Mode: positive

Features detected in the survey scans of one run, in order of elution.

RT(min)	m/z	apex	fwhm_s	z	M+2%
15.70	609.614	2.6e1	5	-	-
15.70	539.552	2.6e1	6	-	-
15.70	512.539	2.4e1	4	-	-
15.70	670.625	2.1e1	4	-	-
15.70	182.194	1.5e1	5	-	-
15.71	508.497	3.6e1	11	-	-
15.71	637.643	2.9e1	8	-	-
15.71	688.685	2.4e1	3	-	-
15.71	555.574	2.0e1	8	-	-
15.72	534.508	3.4e1	7	-	-
15.72	520.489	3.2e1	9	-	-
15.72	393.296	9.1e0	3	-	-
15.73	540.557	4.1e1	4	-	-
15.73	600.568	2.9e1	6	-	-
15.73	607.597	2.7e1	6	-	-
15.73	673.626	1.9e1	3	-	-
15.73	115.973	1.6e1	2	-	-
15.73	114.020	1.5e1	8	-	-
15.73	273.254	1.4e1	5	-	-
15.74	676.674	3.0e1	9	-	-
15.74	690.687	2.7e1	7	-	-
15.74	706.717	2.0e1	5	-	-
15.74	629.583	1.8e1	6	-	-
15.74	573.530	1.6e1	5	-	-
15.75	562.537	4.4e1	9	-	-
15.75	927.236	2.1e1	3	-	-
15.75	236.174	1.0e1	4	-	-
15.75	619.606	3.2e1	8	-	-
15.75	617.584	2.5e1	6	-	-
15.75	142.998	2.5e1	4	-	-
15.75	525.541	1.9e1	3	-	-
15.75	659.618	1.9e1	3	-	-
15.76	538.548	5.3e1	7	-	-
15.76	536.531	4.9e1	7	-	-
15.76	223.996	4.2e1	6	-	-
15.76	563.547	3.1e1	6	-	-
15.76	595.606	2.6e1	4	-	-
15.76	391.295	2.0e1	5	-	-
15.76	555.577	1.7e1	2	-	-
15.77	538.539	5.8e1	18	-	-
15.77	576.556	5.6e1	14	-	-
15.77	354.205	5.4e1	5	-	-
15.77	526.539	4.9e1	5	-	-
15.77	398.220	3.7e1	4	-	-
15.77	553.559	3.6e1	18	-	-
15.77	356.202	2.3e1	3	-	-
15.77	645.607	2.0e1	5	-	-
15.78	550.535	5.7e1	6	-	-
15.78	532.498	2.9e1	3	-	-
15.78	658.627	2.9e1	5	-	-
15.78	641.590	2.5e1	5	-	-
15.78	563.534	2.5e1	3	-	-
15.78	603.587	2.4e1	4	-	-
15.78	506.473	1.9e1	6	-	-
15.78	558.516	1.8e1	4	-	-
15.78	101.008	1.4e1	3	-	-
15.79	605.585	3.1e1	9	-	-
15.79	514.533	1.9e1	11	-	-
15.79	140.962	1.1e1	6	-	-
15.80	664.680	3.4e1	16	-	-
15.80	539.545	2.8e1	4	-	-
15.80	518.471	2.2e1	5	-	-
15.80	688.668	2.1e1	5	-	-
15.80	141.958	1.7e1	4	-	-
15.80	105.958	9.1e0	4	-	-
15.80	508.488	2.7e1	7	-	-
15.80	644.630	2.7e1	5	-	-
15.80	626.639	2.3e1	4	-	-
15.80	138.983	1.7e1	6	-	-
15.80	629.594	1.6e1	4	-	-
15.81	554.572	5.4e1	6	-	-
15.81	603.574	3.0e1	4	-	-
15.81	498.505	2.6e1	9	-	-
15.81	575.537	2.3e1	3	-	-
15.82	634.634	4.6e1	13	-	-
15.82	540.563	4.6e1	10	-	-
15.82	551.538	3.0e1	3	-	-
15.82	484.491	2.4e1	6	-	-
15.82	110.022	2.1e1	23	-	-
15.83	524.519	5.1e1	5	-	-
15.83	650.657	3.9e1	6	-	-
15.83	662.672	3.9e1	5	-	-
15.83	526.530	3.2e1	3	-	-
15.83	666.684	2.3e1	4	-	-
15.83	572.534	2.1e1	4	-	-
15.83	547.504	1.8e1	6	-	-
15.83	661.659	1.6e1	5	-	-
15.84	550.542	4.7e1	9	-	-
15.84	596.611	4.2e1	18	-	-
15.84	141.000	3.7e1	3	-	-
15.84	605.597	3.3e1	13	-	-
15.84	633.615	2.5e1	6	-	-
15.84	686.670	2.5e1	5	-	-
15.84	583.604	2.3e1	5	-	-
15.84	670.632	1.7e1	5	-	-
15.84	573.520	1.5e1	7	-	-
15.84	136.025	1.4e1	11	-	-
15.84	703.701	1.1e1	3	-	-
15.85	568.583	5.7e1	19	-	-
15.85	536.521	4.5e1	6	-	-
15.85	618.605	3.9e1	10	-	-
15.85	537.527	3.7e1	4	-	-
15.85	928.256	1.5e1	7	-	-
15.85	545.475	1.1e1	3	-	-
15.86	591.570	2.9e1	6	-	-
15.86	586.539	2.1e1	7	-	-
15.86	584.617	2.0e1	4	-	-
15.86	648.644	5.2e1	11	-	-
15.86	560.525	3.4e1	11	1	-
15.86	484.497	2.2e1	4	-	-
15.86	413.283	1.7e1	3	-	-
15.86	744.741	9.4e0	3	-	-
15.87	567.575	3.4e1	10	-	-
15.87	223.999	2.9e1	5	-	-
15.87	658.640	2.8e1	3	-	-
15.87	615.575	2.2e1	3	-	-
15.87	145.959	2.0e1	4	-	-
15.87	705.689	1.6e1	10	-	-
15.87	470.478	1.6e1	6	-	-
15.88	186.990	2.6e1	11	-	-
15.88	647.634	2.3e1	6	-	-
15.89	538.547	4.9e1	5	-	-
15.89	496.496	3.0e1	6	1	-
15.89	520.501	2.9e1	2	-	-
15.89	567.580	2.6e1	4	-	-
15.89	223.992	2.6e1	8	-	-
15.89	103.960	2.4e1	20	-	-
15.89	100.014	2.2e1	13	-	-
15.89	575.559	1.9e1	5	-	-
15.89	685.664	1.4e1	4	-	-
15.90	338.353	5.7e1	5	-	-
15.90	636.657	3.8e1	5	-	-
15.90	614.574	3.2e1	5	-	-
15.90	549.524	2.4e1	6	-	-
15.91	576.555	5.3e1	5	-	-
15.91	622.632	5.1e1	17	-	-
15.91	625.648	1.7e1	5	-	-
15.91	673.664	1.4e1	4	-	-
15.91	562.545	5.0e1	8	-	-
15.91	618.598	4.3e1	4	-	-
15.91	610.627	4.3e1	8	-	-
15.91	676.682	3.2e1	5	-	-
15.91	508.492	3.1e1	6	-	-
15.91	482.467	2.5e1	4	-	-
15.92	608.621	4.7e1	6	-	-
15.92	510.514	2.7e1	3	-	-
15.92	494.472	2.3e1	5	-	-
15.92	677.676	1.8e1	4	-	-
15.92	245.891	1.7e1	7	-	-
15.92	136.029	1.2e1	3	-	-
15.93	602.580	4.5e1	10	-	-
15.93	648.654	3.9e1	8	-	-
15.93	678.701	3.2e1	7	-	-
15.93	642.615	2.1e1	7	-	-
15.93	535.516	2.0e1	4	-	-
15.93	715.219	2.0e1	4	-	-
15.94	604.590	5.4e1	25	-	-
15.94	574.543	3.4e1	8	-	-
15.94	603.572	2.8e1	5	-	-
15.94	512.530	2.5e1	3	-	-
15.94	413.279	2.3e1	2	-	-
15.95	184.990	5.6e1	10	-	-
15.95	140.997	3.0e1	6	-	-
15.95	666.689	3.0e1	5	-	-
15.95	712.667	1.7e1	6	-	-
15.95	729.723	1.3e1	3	-	-
15.95	102.094	1.0e1	5	-	-
15.96	674.664	4.1e1	5	-	-
15.96	646.634	3.9e1	9	-	-
15.96	522.508	3.8e1	7	-	-
15.96	494.488	1.9e1	5	-	-
15.96	590.576	5.7e1	26	1	-
15.96	538.542	5.6e1	32	-	-
15.96	594.605	5.0e1	4	-	-
15.96	540.553	4.4e1	15	-	-
15.96	536.527	4.2e1	4	-	-
15.96	662.667	4.1e1	7	-	-
15.96	146.987	3.3e1	7	-	-
15.96	635.629	3.0e1	6	-	-
15.96	551.536	2.6e1	6	-	-
15.96	569.587	2.2e1	8	-	-
15.96	639.658	2.0e1	3	-	-
15.96	716.718	1.8e1	3	-	-
15.96	598.643	1.6e1	5	-	-
15.97	632.619	4.4e1	33	-	-
15.97	576.566	4.3e1	2	-	-
15.97	534.512	3.5e1	7	-	-
15.97	563.538	3.0e1	5	-	-
15.97	692.706	2.0e1	7	-	-
15.97	555.569	1.9e1	5	-	-
15.97	682.702	1.3e1	3	-	-
15.98	660.650	3.9e1	14	-	-
15.98	664.674	3.2e1	9	-	-
15.98	112.523	2.3e1	12	-	-
15.99	605.585	3.8e1	7	-	-
15.99	668.625	2.0e1	6	-	-
15.99	535.507	1.8e1	4	-	-
15.99	384.359	1.3e1	4	-	-
15.99	140.971	1.3e1	6	-	-
16.00	588.559	3.8e1	18	-	-
16.00	633.628	2.9e1	11	-	-
16.00	512.522	2.9e1	9	-	-
16.00	537.519	2.2e1	4	-	-
16.00	572.523	2.1e1	5	-	-
16.01	550.548	5.6e1	15	-	-
16.01	284.925	2.1e1	11	-	-
16.02	548.535	3.7e1	7	-	-
16.02	498.515	2.7e1	9	-	-
16.02	600.561	2.2e1	5	-	-
16.02	641.594	2.2e1	5	-	-
16.02	601.550	2.2e1	5	-	-
16.02	716.704	1.5e1	5	-	-
16.02	698.670	1.2e1	5	-	-
16.02	332.301	4.7e1	4	-	-
16.02	510.509	3.9e1	4	-	-
16.02	146.985	3.1e1	5	-	-
16.02	183.144	2.1e1	2	-	-
16.03	200.172	5.1e1	4	-	-
16.03	582.601	4.9e1	7	-	-
16.03	638.655	3.9e1	5	-	-
16.03	652.683	3.2e1	8	-	-
16.03	256.157	2.8e1	5	-	-
16.03	527.536	2.0e1	7	-	-
16.03	598.498	1.7e1	4	-	-
16.04	623.638	3.2e1	12	-	-
16.04	556.583	2.7e1	4	-	-
16.04	642.589	2.5e1	4	-	-
16.05	139.995	5.5e1	5	-	-
16.05	622.620	5.3e1	5	-	-
16.05	677.693	2.9e1	5	-	-
16.05	284.919	1.8e1	4	-	-
16.05	655.592	1.1e1	4	-	-
16.06	634.627	5.1e1	13	1	-
16.06	596.625	3.8e1	3	-	-
16.06	427.339	2.2e1	3	-	-
16.06	413.281	2.1e1	5	-	-
16.06	157.087	1.0e1	3	-	-
16.07	647.636	2.5e1	5	-	-
16.07	105.956	9.1e0	4	-	-
16.07	563.556	2.8e1	5	-	-
16.07	704.701	2.4e1	8	1	-
16.07	539.551	2.2e1	3	-	-
16.07	541.555	2.2e1	8	-	-
16.08	588.551	4.3e1	4	-	-
16.08	182.974	3.8e1	3	-	-
16.08	115.972	1.3e1	7	-	-
16.09	602.579	3.6e1	6	-	-
16.09	145.963	2.3e1	3	-	-
16.09	715.192	1.9e1	4	-	-
16.09	760.741	1.0e1	4	-	-
16.09	519.475	9.5e0	4	-	-
16.10	590.572	5.7e1	9	-	-
16.10	636.642	4.8e1	6	-	-
16.10	662.660	4.2e1	7	-	-
16.10	610.631	3.6e1	4	-	-
16.10	609.622	3.1e1	8	-	-
16.10	643.595	2.8e1	7	-	-
16.10	603.574	2.3e1	3	-	-
16.10	668.652	2.3e1	5	-	-
16.10	506.479	2.0e1	6	-	-
16.10	680.723	1.9e1	5	-	-
16.10	186.986	1.8e1	11	-	-
16.10	136.027	1.4e1	4	-	-
16.10	504.456	1.1e1	6	-	-
16.10	517.449	1.1e1	5	-	-
16.11	143.967	4.4e1	9	-	-
16.11	651.650	3.2e1	5	-	-
16.11	525.519	2.1e1	4	-	-
16.11	732.742	1.4e1	4	-	-
16.12	604.586	5.3e1	16	-	-
16.12	536.518	5.2e1	3	-	-
16.12	624.629	4.7e1	6	-	-
16.12	674.659	3.7e1	6	-	-
16.12	223.995	2.6e1	3	-	-
16.12	661.669	1.7e1	3	-	-
16.13	620.618	5.1e1	3	1	-
16.13	576.559	4.5e1	10	-	-
16.13	146.987	3.6e1	9	-	-
16.13	676.672	3.5e1	5	-	-
16.13	642.614	2.3e1	4	-	-
16.13	716.706	1.8e1	3	-	-
16.13	142.995	1.3e1	6	-	-
16.13	622.633	5.1e1	8	-	-
16.13	648.650	5.1e1	6	1	-
16.13	610.621	4.3e1	4	-	-
16.13	666.692	3.7e1	3	-	-
16.13	656.620	2.7e1	5	-	-
16.13	561.518	2.0e1	4	-	-
16.13	667.704	1.8e1	4	-	-
16.13	217.116	1.3e1	5	-	-
16.13	384.350	1.2e1	4	-	-
16.13	746.783	9.1e0	4	-	-
16.14	602.571	4.2e1	9	-	-
16.14	136.030	1.5e1	6	-	-
16.15	608.614	5.8e1	13	-	-
16.15	534.504	3.5e1	5	-	-
16.15	614.568	3.5e1	13	-	-
16.15	520.490	2.5e1	7	-	-
16.15	413.277	2.0e1	6	-	-
16.16	604.594	5.3e1	7	-	-
16.16	646.629	3.7e1	8	-	-
16.16	301.298	3.4e1	4	-	-
16.16	674.672	3.2e1	8	-	-
16.16	539.542	2.7e1	14	-	-
16.16	701.664	1.5e1	3	-	-
16.16	507.485	1.4e1	6	-	-
16.17	311.328	4.7e1	3	-	-
16.17	250.182	4.4e1	4	-	-
16.17	228.204	4.3e1	4	-	-
16.17	616.581	3.7e1	6	-	-
16.17	672.651	3.2e1	3	-	-
16.17	112.519	1.3e1	7	-	-
16.18	524.523	3.8e1	6	-	-
16.18	554.580	3.7e1	3	-	-
16.18	553.565	2.6e1	6	-	-
16.18	103.965	2.1e1	4	-	-
16.18	198.191	1.6e1	4	-	-
16.18	182.966	2.9e1	5	-	-
16.18	547.513	2.8e1	6	-	-
16.18	675.653	1.9e1	2	-	-
16.19	648.651	5.4e1	6	-	-
16.19	636.651	5.0e1	10	-	-
16.19	650.661	4.2e1	10	-	-
16.19	184.991	3.6e1	22	-	-
16.19	630.612	3.2e1	4	-	-
16.19	223.997	2.4e1	6	-	-
16.19	102.089	1.6e1	4	-	-
16.19	484.489	1.5e1	8	-	-
16.19	545.485	1.1e1	3	-	-
16.20	590.577	5.1e1	8	-	-
16.20	588.557	3.8e1	17	-	-
16.21	579.586	3.1e1	4	-	-
16.21	534.508	3.0e1	4	-	-
16.21	102.132	2.9e1	18	-	-
16.21	603.566	2.5e1	4	-	-
16.21	714.684	2.1e1	7	-	-
16.21	615.582	2.1e1	3	-	-
16.21	483.476	1.4e1	6	-	-
16.22	608.622	5.0e1	5	-	-
16.22	616.595	4.2e1	10	-	-
16.22	563.546	2.7e1	7	-	-
16.22	391.279	1.3e1	3	-	-
16.22	756.737	1.0e1	6	-	-
16.23	610.627	4.7e1	14	-	-
16.23	618.605	4.3e1	6	-	-
16.23	714.709	1.6e1	10	-	-
16.23	543.455	1.5e1	3	-	-
16.23	497.500	1.2e1	4	-	-
16.24	540.556	3.9e1	3	-	-
16.24	630.600	3.7e1	10	-	-
16.24	661.653	2.6e1	6	-	-
16.24	551.551	2.5e1	4	-	-
16.24	655.602	1.5e1	6	-	-
16.24	484.509	1.4e1	4	-	-
16.24	139.993	4.3e1	16	-	-
16.24	548.516	3.9e1	5	1	-
16.24	666.689	3.3e1	2	-	-
16.24	555.574	2.8e1	5	-	-
16.24	639.638	2.4e1	5	-	-
16.24	699.622	2.1e1	4	-	-
16.24	466.445	1.4e1	4	-	-
16.25	624.642	4.0e1	11	-	-
16.25	510.504	3.5e1	7	-	-
16.25	670.629	2.8e1	5	-	-
16.25	406.334	2.7e1	5	-	-
16.25	112.522	1.2e1	7	-	-
16.26	141.975	4.5e1	6	-	-
16.26	688.664	2.5e1	4	-	-
16.26	634.170	2.1e1	2	-	-
16.26	640.570	2.0e1	6	-	-
16.26	527.534	1.7e1	12	-	-
16.27	550.543	4.9e1	24	-	-
16.27	139.997	4.7e1	4	-	-
16.27	522.500	4.0e1	8	-	-
16.27	720.730	2.3e1	8	-	-
16.27	535.517	1.8e1	5	-	-
16.28	620.621	5.1e1	8	-	-
16.28	618.597	4.5e1	10	-	-
16.28	662.669	3.6e1	4	-	-
16.28	525.530	2.5e1	9	-	-
16.28	710.693	2.0e1	5	-	-
16.28	215.137	1.4e1	7	-	-
16.28	728.718	1.3e1	5	-	-
16.29	579.569	4.0e1	11	-	-
16.29	664.668	3.7e1	4	-	-
16.29	319.312	3.6e1	6	-	-
16.29	591.567	2.9e1	4	-	-
16.29	628.581	2.5e1	6	-	-
16.29	631.601	2.3e1	6	-	-
16.29	603.577	2.3e1	6	-	-
16.29	215.132	2.0e1	4	-	-
16.29	284.913	1.2e1	5	-	-
16.29	562.544	4.2e1	7	-	-
16.29	638.648	3.8e1	4	-	-
16.29	665.658	2.3e1	4	-	-
16.29	682.661	1.7e1	5	-	-
16.29	142.097	9.4e0	5	-	-
16.30	607.613	4.9e1	9	-	-
16.30	648.640	4.0e1	5	-	-
16.30	593.595	4.0e1	7	-	-
